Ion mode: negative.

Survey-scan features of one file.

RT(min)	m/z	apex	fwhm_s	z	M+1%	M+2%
13.36	325.182	1.6e1	4	-	-	-
13.36	164.843	6.4e0	3	-	-	-
13.37	707.470	1.0e1	5	-	-	-
13.37	182.869	7.1e0	4	-	-	-
13.38	153.880	7.1e0	6	-	-	-
13.39	705.471	1.0e1	5	-	-	-
13.39	405.276	3.3e1	7	-	-	-
13.39	136.899	1.1e1	6	-	-	-
13.42	216.858	1.5e1	4	-	-	-
13.43	405.271	2.9e1	4	-	-	-
13.43	195.814	1.7e1	5	-	-	-
13.43	104.926	3.0e0	4	-	-	-
13.45	168.838	2.9e1	14	-	-	-
13.45	125.928	1.6e1	6	-	-	-
13.45	161.869	1.1e1	5	-	-	-
13.46	406.269	1.1e1	5	-	-	-
13.48	172.832	3.0e1	3	-	-	-
13.48	741.491	1.0e1	5	-	-	-
13.49	146.934	8.1e0	3	-	-	-
13.50	486.300	2.1e1	6	-	-	-
13.50	162.990	6.1e0	5	-	-	-
13.50	199.857	1.9e1	7	-	-	-
13.50	102.949	1.6e1	4	-	-	-
13.50	195.807	1.4e1	5	-	-	-
13.51	406.276	1.4e1	5	-	-	-
13.51	113.931	1.4e1	7	-	-	-
13.52	170.836	3.4e1	20	-	-	-
13.52	137.010	2.3e1	5	-	-	-
13.52	160.845	1.3e1	12	-	-	-
13.52	321.232	4.1e0	6	-	-	-
13.53	112.987	1.7e1	3	-	-	-
13.53	174.837	1.2e1	4	-	-	-
13.54	159.876	1.0e1	9	-	-	-
13.55	138.874	6.1e0	6	-	-	-
13.56	104.929	6.1e0	2	-	-	-
13.56	309.172	7.1e0	5	-	-	-
13.58	101.935	1.0e1	3	-	-	-
13.58	102.955	9.1e0	4	-	-	-
13.58	159.871	7.1e0	6	-	-	-
13.59	113.926	1.1e1	6	-	-	-
13.59	638.258	3.0e0	5	-	-	-
13.60	293.180	9.5e0	6	-	-	-
13.61	170.840	2.9e1	4	-	-	-
13.61	112.981	5.1e0	4	-	-	-
13.61	144.926	2.1e1	5	-	-	-
13.61	208.828	1.0e1	9	-	-	-
13.61	162.979	6.1e0	5	-	-	-
13.62	339.209	9.8e0	7	-	-	-
13.63	123.904	6.1e0	5	-	-	-
13.63	207.842	5.0e0	4	-	-	-
13.64	174.833	1.5e1	3	-	-	-
13.64	206.980	6.1e0	6	-	-	-
13.65	405.275	3.5e1	5	-	-	-
13.65	210.828	8.9e0	5	-	-	-
13.66	125.929	2.0e1	6	-	-	-
13.67	170.836	3.5e1	3	-	-	-
13.67	172.835	3.2e1	9	-	-	-
13.67	136.895	2.2e1	9	-	-	-
13.67	325.187	2.0e1	11	-	-	-
13.67	118.922	1.2e1	5	-	-	-
13.68	137.010	2.8e1	6	-	-	-
13.68	199.860	1.9e1	7	-	-	-
13.68	164.847	7.5e0	4	-	-	-
13.69	112.990	1.2e1	3	-	-	-
13.70	713.199	1.1e1	4	-	-	-
13.70	184.865	8.1e0	4	-	-	-
13.70	176.830	6.1e0	4	-	-	-
13.70	128.932	4.1e0	4	-	-	-
13.72	102.931	7.4e0	6	-	-	-
13.72	174.829	1.7e1	5	-	-	-
13.72	180.868	5.1e0	6	-	-	-
13.73	172.831	2.4e1	8	-	-	-
13.74	117.928	3.0e1	3	-	-	-
13.74	102.951	8.3e0	6	-	-	-
13.74	118.996	3.4e0	6	-	-	-
13.75	170.834	3.0e1	6	-	-	-
13.75	168.839	2.5e1	3	-	-	-
13.75	200.857	1.6e1	9	-	-	-
13.76	325.193	2.6e1	4	-	-	-
13.77	174.839	1.6e1	3	-	-	-
13.77	162.843	1.4e1	4	-	-	-
13.79	216.851	1.2e1	5	-	-	-
13.79	195.821	1.1e1	3	-	-	-
13.79	311.179	9.1e0	5	-	-	-
13.79	308.754	5.5e0	5	-	-	-
13.80	137.010	2.2e1	41	-	-	-
13.80	113.931	9.4e0	10	-	-	-
13.80	176.870	8.0e0	3	-	-	-
13.80	138.889	6.1e0	6	-	-	-
13.80	316.872	5.1e0	6	-	-	-
13.81	485.288	3.4e1	4	-	-	-
13.81	136.892	2.5e1	6	-	-	-
13.81	114.940	1.3e1	7	-	-	-
13.82	160.846	1.1e1	7	-	-	-
13.82	219.859	4.1e0	5	-	-	-
13.82	132.926	4.1e0	8	-	-	-
13.83	159.874	1.2e1	4	-	-	-
13.83	102.938	1.0e1	4	-	-	-
13.83	112.987	1.2e1	8	-	-	-
13.83	135.899	1.0e1	9	-	-	-
13.84	170.840	3.5e1	5	-	-	-
13.84	201.855	6.1e0	7	-	-	-
13.85	174.871	1.7e1	5	-	-	-
13.85	293.186	1.3e1	4	-	-	-
13.87	161.867	1.1e1	6	-	-	-
13.88	197.861	6.0e0	3	-	-	-
13.88	421.217	5.1e0	3	-	-	-
13.89	168.843	3.0e1	5	-	-	-
13.89	707.448	9.1e0	7	-	-	-
13.89	170.835	3.5e1	13	-	-	-
13.89	101.933	1.2e1	8	-	-	-
13.89	639.639	4.1e0	4	-	-	-
13.90	199.852	2.5e1	5	-	-	-
13.90	216.858	1.1e1	9	-	-	-
13.90	637.158	1.1e1	3	-	-	-
13.91	208.829	6.1e0	5	-	-	-
13.92	202.934	5.1e0	4	-	-	-
13.93	172.836	3.0e1	4	-	-	-
13.93	290.785	5.1e0	5	-	-	-
13.94	405.272	3.5e1	11	-	-	-
13.94	114.936	1.8e1	4	-	-	-
13.94	200.856	2.0e1	5	-	-	-
13.95	128.934	6.1e0	11	-	-	-
13.96	125.876	6.3e0	10	-	-	-
13.97	162.842	1.0e1	7	-	-	-
13.98	117.929	3.2e1	6	-	-	-
13.99	199.855	3.1e1	7	-	-	-
13.99	118.930	1.7e1	3	-	-	-
14.00	172.832	3.3e1	12	-	-	-
14.00	123.907	8.1e0	3	-	-	-
14.00	234.825	7.1e0	3	-	-	-
14.01	101.937	1.2e1	4	-	-	-
14.01	817.531	4.1e0	3	-	-	-
14.02	176.874	1.1e1	4	-	-	-
14.03	300.875	5.1e0	6	-	-	-
14.04	145.937	5.1e0	4	-	-	-
14.04	759.477	4.1e0	4	-	-	-
14.05	325.188	2.8e1	5	-	-	-
14.05	300.875	5.1e0	6	-	-	-
14.06	263.170	7.9e0	5	-	-	-
14.06	127.876	7.6e0	5	-	-	-
14.07	405.276	3.2e1	18	-	-	-
14.07	174.832	1.5e1	6	-	-	-
14.07	707.471	1.2e1	3	-	-	-
14.07	178.864	9.1e0	6	-	-	-
14.07	180.867	7.5e0	4	-	-	-
14.09	112.987	9.1e0	7	-	-	-
14.09	123.899	8.1e0	6	-	-	-
14.09	153.871	7.1e0	6	-	-	-
14.11	168.844	1.9e1	4	-	-	-
14.11	210.823	1.0e1	5	-	-	-
14.11	118.906	1.2e1	9	-	-	-
14.11	123.908	5.9e0	4	-	-	-
14.12	174.836	1.6e1	5	-	-	-
14.13	175.868	5.1e0	3	-	-	-
14.14	136.893	2.5e1	20	-	-	-
14.14	216.856	1.5e1	11	-	-	-
14.14	479.296	4.1e0	3	-	-	-
14.16	744.509	4.9e0	4	-	-	-
14.16	144.921	2.0e1	6	-	-	-
14.16	705.451	1.4e1	8	-	-	-
14.16	174.829	1.2e1	3	-	-	-
14.16	162.839	9.1e0	3	-	-	-
14.16	418.790	4.4e0	5	-	-	-
14.17	137.896	4.1e0	4	-	-	-
14.18	170.837	3.3e1	20	-	-	-
14.18	197.861	8.1e0	3	-	-	-
14.18	127.875	4.4e0	6	-	-	-
14.19	741.534	8.1e0	4	-	-	-
14.19	339.204	8.1e0	6	-	-	-
14.20	123.903	1.1e1	4	-	-	-
14.20	637.166	7.1e0	4	-	-	-
14.20	407.274	7.1e0	8	-	-	-
14.20	142.892	3.0e0	6	-	-	-
14.20	190.889	3.0e0	3	-	-	-
14.22	168.840	2.2e1	5	-	-	-
14.22	113.924	1.1e1	3	-	-	-
14.22	741.452	1.0e1	5	-	-	-
14.22	183.018	9.1e0	6	-	-	-
14.22	695.478	4.1e0	3	-	-	-
14.23	172.835	3.0e1	14	-	-	-
14.23	114.934	1.8e1	19	-	-	-
14.23	200.865	1.6e1	4	-	-	-
14.23	713.163	7.1e0	3	-	-	-
14.23	176.828	5.1e0	6	-	-	-
14.25	161.870	1.0e1	4	-	-	-
14.26	112.988	2.0e1	3	-	-	-
14.26	293.176	1.3e1	4	-	-	-
14.26	155.871	5.1e0	6	-	-	-
14.27	136.898	2.1e1	5	-	-	-
14.27	101.936	1.8e1	8	-	-	-
14.27	707.466	1.5e1	5	-	-	-
14.29	199.852	3.4e1	7	-	-	-
14.29	457.817	6.1e0	5	-	-	-
14.30	681.462	9.1e0	5	-	-	-
14.30	201.862	8.1e0	4	-	-	-
14.31	706.445	7.6e0	6	-	-	-
14.31	169.890	4.8e0	6	-	-	-
14.32	102.930	1.1e1	4	-	-	-
14.32	925.230	7.1e0	6	-	-	-
14.32	180.871	1.0e1	4	-	-	-
14.33	144.921	1.7e1	5	-	-	-
14.33	713.192	1.6e1	4	-	-	-
14.34	353.202	1.4e1	3	-	-	-
14.34	113.927	1.2e1	5	-	-	-
14.37	135.900	9.1e0	9	-	-	-
14.38	485.291	3.0e1	5	-	-	-
14.38	199.856	3.1e1	7	-	-	-
14.38	161.877	8.0e0	5	-	-	-
14.39	114.941	2.2e1	14	-	-	-
14.39	200.861	1.9e1	8	-	-	-
14.40	741.476	1.2e1	5	-	-	-
14.40	135.895	9.1e0	6	-	-	-
14.40	207.842	7.1e0	4	-	-	-
14.41	706.482	7.1e0	5	-	-	-
14.42	176.863	1.1e1	4	-	-	-
14.42	457.804	9.4e0	4	-	-	-
14.43	113.928	1.6e1	6	-	-	-
14.43	184.866	1.3e1	3	-	-	-
14.43	216.859	1.3e1	5	-	-	-
14.43	486.284	9.1e0	3	-	-	-
14.43	146.939	5.2e0	4	-	-	-
14.44	293.187	1.8e1	4	-	-	-
14.44	406.279	1.0e1	4	-	-	-
14.44	120.904	9.3e0	4	-	-	-
14.46	136.889	2.6e1	3	-	-	-
14.46	183.018	9.1e0	5	-	-	-
14.49	174.868	2.0e1	10	-	-	-
14.49	102.937	1.7e1	10	-	-	-
14.49	123.905	1.0e1	9	-	-	-
14.49	653.275	8.1e0	6	-	-	-
14.49	326.196	7.8e0	4	-	-	-
14.49	101.931	1.9e1	14	-	-	-
14.49	112.986	1.7e1	13	-	-	-
14.50	637.159	9.1e0	8	-	-	-
14.50	197.861	7.1e0	4	-	-	-
14.50	184.862	6.1e0	5	-	-	-
14.51	118.928	2.3e1	4	-	-	-
14.52	339.203	8.1e0	4	-	-	-
14.52	925.235	7.3e0	5	-	-	-
14.53	170.835	3.6e1	2	-	-	-
14.53	145.935	4.1e0	5	-	-	-
14.54	485.294	2.6e1	6	-	-	-
14.54	135.894	1.0e1	2	-	-	-
14.54	132.870	7.1e0	4	-	-	-
14.54	200.862	2.8e1	8	-	-	-
14.55	172.835	2.5e1	7	-	-	-
14.55	201.858	1.1e1	7	-	-	-
14.56	860.497	5.1e0	3	-	-	-
14.58	125.927	2.6e1	10	-	-	-
14.58	714.206	1.1e1	3	-	-	-
14.58	637.156	9.1e0	3	-	-	-
14.59	101.937	1.8e1	4	-	-	-
14.59	183.022	7.9e0	3	-	-	-
14.59	263.174	7.7e0	6	-	-	-
14.60	216.855	1.8e1	13	-	-	-
14.60	485.286	2.6e1	10	-	-	-
14.62	172.829	2.7e1	6	-	-	-
14.62	655.425	2.5e1	5	1	60	-
14.63	144.925	2.8e1	15	-	-	-
14.63	118.903	1.3e1	5	-	-	-
14.63	178.861	1.0e1	4	-	-	-
14.64	168.843	2.0e1	4	-	-	-
14.65	159.876	9.1e0	6	-	-	-
14.65	681.303	1.3e1	3	-	-	-
14.65	272.798	1.1e1	5	-	-	-
14.66	172.839	2.1e1	9	-	-	-
14.66	162.839	9.4e0	4	-	-	-
14.67	197.813	1.3e1	6	-	-	-
14.67	208.822	9.1e0	6	-	-	-
14.69	713.189	2.1e1	8	-	-	-
14.69	290.793	8.9e0	3	-	-	-
14.70	741.473	1.4e1	5	-	-	-
14.71	708.488	9.1e0	4	-	-	-
14.71	102.938	1.5e1	6	-	-	-
14.71	216.852	1.4e1	4	-	-	-
14.71	127.931	5.1e0	5	-	-	-
14.72	101.935	1.7e1	4	-	-	-
14.73	1047.247	4.1e0	5	-	-	-
14.74	208.831	9.4e0	3	-	-	-
14.75	199.852	3.6e1	3	-	-	-
14.76	451.352	6.8e0	4	-	-	-
14.76	172.833	1.6e1	6	-	-	-
14.76	714.196	8.1e0	4	-	-	-
14.76	407.271	7.1e0	4	-	-	-
14.77	170.836	2.7e1	12	-	-	-
14.78	216.858	1.3e1	4	-	-	-
14.78	123.905	1.3e1	10	-	-	-
14.79	409.256	1.9e1	2	-	-	-
14.79	705.447	1.6e1	5	-	-	-
14.79	112.984	1.5e1	5	-	-	-
14.79	176.864	9.6e0	4	-	-	-
14.81	481.322	9.1e0	3	-	-	-
14.82	114.938	2.1e1	3	-	-	-
14.82	486.298	1.1e1	10	-	-	-
14.84	200.859	3.3e1	6	-	-	-
14.84	137.013	1.4e1	12	-	-	-
14.84	195.808	6.1e0	6	-	-	-
14.85	199.857	3.5e1	4	-	-	-
14.85	300.872	6.1e0	4	-	-	-
14.86	101.935	2.5e1	6	-	-	-
14.86	208.828	1.4e1	9	-	-	-
14.86	178.867	6.1e0	4	-	-	-
14.87	120.902	9.1e0	7	-	-	-
14.87	485.286	2.8e1	9	-	-	-
14.87	421.226	2.0e1	7	-	-	-
14.87	159.872	6.1e0	5	-	-	-
14.88	197.852	1.4e1	4	-	-	-
14.88	176.868	1.2e1	5	-	-	-
14.88	160.850	9.7e0	5	-	-	-
14.89	142.936	8.1e0	4	-	-	-
14.90	169.874	7.3e0	4	-	-	-
14.92	170.839	1.9e1	5	-	-	-
14.93	172.832	1.6e1	3	-	-	-
14.93	112.988	2.3e1	20	-	-	-
14.93	114.936	2.2e1	7	-	-	-
14.93	159.877	7.1e0	6	-	-	-
14.94	397.236	1.2e1	3	-	-	-
14.95	197.814	1.0e1	7	-	-	-
14.95	189.856	9.3e0	8	-	-	-
14.97	170.835	1.8e1	5	-	-	-
14.97	109.936	6.2e0	5	-	-	-
14.98	741.462	1.3e1	3	-	-	-
14.98	118.901	9.1e0	6	-	-	-
14.98	216.856	2.2e1	8	-	-	-
14.98	274.790	2.2e1	8	-	-	-
14.98	815.501	9.9e0	2	-	-	-
14.99	180.859	1.1e1	3	-	-	-
14.99	132.873	1.0e1	4	-	-	-
15.01	174.867	2.5e1	7	-	-	-
15.01	326.191	1.3e1	9	-	-	-
15.03	102.940	1.8e1	5	-	-	-
15.04	135.898	1.3e1	7	-	-	-
15.04	216.859	3.3e1	3	-	-	-
15.04	406.280	3.0e1	5	-	-	-
15.04	421.230	1.8e1	7	-	-	-
15.04	120.903	8.8e0	5	-	-	-
15.06	170.837	1.8e1	4	-	-	-
15.06	168.843	1.3e1	3	-	-	-
15.06	210.826	1.1e1	3	-	-	-
15.07	310.750	1.6e1	5	-	-	-
15.07	925.228	1.2e1	6	-	-	-
15.08	101.932	3.0e1	20	-	-	-
15.08	208.830	2.5e1	9	-	-	-
15.09	471.323	9.1e0	4	-	-	-
15.09	308.762	2.2e1	8	-	-	-
15.09	709.491	2.0e1	5	-	-	-
15.09	486.294	1.1e1	5	-	-	-
15.12	481.334	8.1e0	5	-	-	-
15.14	485.290	2.7e1	5	-	-	-
15.14	201.858	2.0e1	6	-	-	-
15.14	183.867	1.3e1	6	-	-	-
15.14	118.904	9.2e0	5	-	-	-
15.17	170.834	1.1e1	4	-	-	-
15.18	172.867	1.5e1	3	-	-	-
15.18	168.834	1.1e1	7	-	-	-
15.20	290.792	2.3e1	4	-	-	-
15.20	213.862	7.7e0	3	-	-	-
15.20	123.904	1.7e1	8	-	-	-
15.20	135.898	1.3e1	9	-	-	-
15.21	299.785	1.9e1	6	-	-	-
15.21	125.898	1.1e1	3	-	-	-
15.22	713.179	2.5e1	10	-	-	-
15.22	102.939	2.1e1	8	-	-	-
15.23	706.482	1.5e1	4	-	-	-
15.23	272.788	1.4e1	6	-	-	-
15.23	263.170	1.2e1	6	-	-	-
15.24	118.908	1.3e1	5	-	-	-
15.25	197.860	1.2e1	5	-	-	-
15.25	138.887	8.0e0	5	-	-	-
15.26	164.842	7.1e0	6	-	-	-
15.26	815.522	1.5e1	5	-	-	-
15.26	267.790	8.1e0	5	-	-	-
15.27	641.443	1.0e1	5	-	-	-
15.27	681.570	9.0e0	4	-	-	-
15.28	400.701	1.0e1	7	-	-	-
15.28	172.828	8.1e0	4	-	-	-
15.29	172.868	1.4e1	4	-	-	-
15.30	406.276	3.5e1	11	-	-	-
15.30	174.866	3.0e1	11	-	-	-
15.30	290.784	1.7e1	9	-	-	-
15.30	197.814	8.1e0	4	-	-	-
15.31	113.929	3.2e1	12	-	-	-
15.31	197.860	1.8e1	8	-	-	-
15.31	695.552	6.1e0	3	-	-	-
15.32	465.324	1.6e1	4	-	-	-
15.32	840.431	1.3e1	5	-	-	-
15.32	265.150	1.1e1	6	-	-	-
15.33	485.290	3.4e1	7	-	-	-
15.33	705.456	1.9e1	6	-	-	-
15.33	123.905	1.2e1	5	-	-	-
15.33	183.855	1.2e1	3	-	-	-
15.34	374.711	2.1e1	3	1	38	-
15.34	272.797	1.9e1	7	-	-	-
15.34	741.456	1.4e1	5	-	-	-
15.35	274.797	3.0e1	6	-	-	-
15.36	308.764	2.6e1	3	-	-	-
15.36	120.901	8.1e0	4	-	-	-
15.37	135.895	8.1e0	3	-	-	-
15.37	707.469	2.5e1	6	-	-	-
